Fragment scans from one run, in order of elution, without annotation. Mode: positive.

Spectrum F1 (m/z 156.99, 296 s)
74.9380 : 31, 78.9975 : 5, 92.9484 : 11, 97.0078 : 10, 106.9921 : 25, 110.0714 : 3, 115.9641 : 100, 125.0025 : 36, 126.9553 : 3, 133.9745 : 21

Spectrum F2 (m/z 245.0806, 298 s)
53.0392 : 28, 64.9313 : 13, 64.9347 : 14, 81.0339 : 79, 91.0544 : 100, 145.1011 : 6, 149.0230 : 46, 167.0336 : 76, 227.0701 : 91, 245.0808 : 94

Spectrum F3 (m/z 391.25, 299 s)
55.0549 : 1, 57.0706 : 11, 71.0860 : 13, 105.0336 : 1, 115.0365 : 12, 149.0232 : 100, 150.0265 : 4, 167.0338 : 3, 391.2447 : 13

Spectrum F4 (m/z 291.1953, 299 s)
57.0343 : 39, 67.0549 : 40, 79.0546 : 42, 81.0702 : 51, 93.0705 : 37, 95.0858 : 34, 109.0651 : 86, 135.0804 : 100, 145.1013 : 34, 291.1955 : 35

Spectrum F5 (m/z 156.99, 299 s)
74.9380 : 29, 78.9974 : 5, 92.9484 : 10, 97.0079 : 9, 106.9921 : 23, 110.0713 : 2, 113.9636 : 2, 115.9641 : 100, 125.0025 : 30, 133.9745 : 20

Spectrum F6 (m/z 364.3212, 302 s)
88.0760 : 8, 91.0546 : 100, 102.0915 : 5, 118.0864 : 6, 242.2478 : 13, 254.2479 : 3, 256.2633 : 52, 257.2663 : 4, 272.2580 : 35, 364.3209 : 27

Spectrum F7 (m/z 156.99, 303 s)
72.9376 : 2, 74.9380 : 31, 78.9974 : 4, 92.9484 : 11, 97.0079 : 10, 106.9921 : 23, 115.9642 : 100, 116.9726 : 2, 125.0025 : 30, 133.9745 : 21

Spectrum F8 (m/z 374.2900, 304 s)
60.0450 : 6, 72.0448 : 66, 74.0606 : 7, 76.0398 : 10, 81.0702 : 12, 88.0396 : 15, 95.0859 : 6, 118.0500 : 100, 269.2665 : 16, 270.2692 : 29

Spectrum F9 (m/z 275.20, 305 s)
81.0704 : 40, 91.0546 : 43, 93.0703 : 27, 95.0861 : 26, 105.0702 : 100, 107.0860 : 28, 119.0856 : 72, 133.1011 : 95, 147.1166 : 66, 275.2005 : 85

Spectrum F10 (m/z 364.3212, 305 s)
57.0706 : 3, 88.0760 : 8, 91.0546 : 100, 102.0918 : 7, 118.0863 : 6, 242.2476 : 14, 254.2475 : 3, 256.2631 : 49, 272.2582 : 33, 364.3202 : 26

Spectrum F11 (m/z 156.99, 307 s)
72.9377 : 2, 74.9380 : 30, 78.9975 : 3, 92.9484 : 10, 97.0079 : 8, 106.9922 : 19, 110.0714 : 3, 115.9642 : 100, 125.0025 : 27, 133.9745 : 22

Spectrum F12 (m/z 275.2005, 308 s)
81.0704 : 68, 93.0702 : 100, 95.0860 : 60, 105.0701 : 71, 107.0858 : 68, 119.0856 : 69, 121.1012 : 56, 133.1012 : 83, 147.1167 : 69, 275.2006 : 91

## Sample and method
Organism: Euphorbiaceae
Instrument: Q-Exactive Plus
Preparation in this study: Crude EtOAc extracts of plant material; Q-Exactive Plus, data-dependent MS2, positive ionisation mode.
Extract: ethyl acetate
Method: Q-Exactive Plus, ddMS2, positive mode
Setting: New Caledonia
Material: plant crude extract
Data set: New Caledonian Euphorbiaceae part1
Keywords: euphorbiaceae, new-caledonia
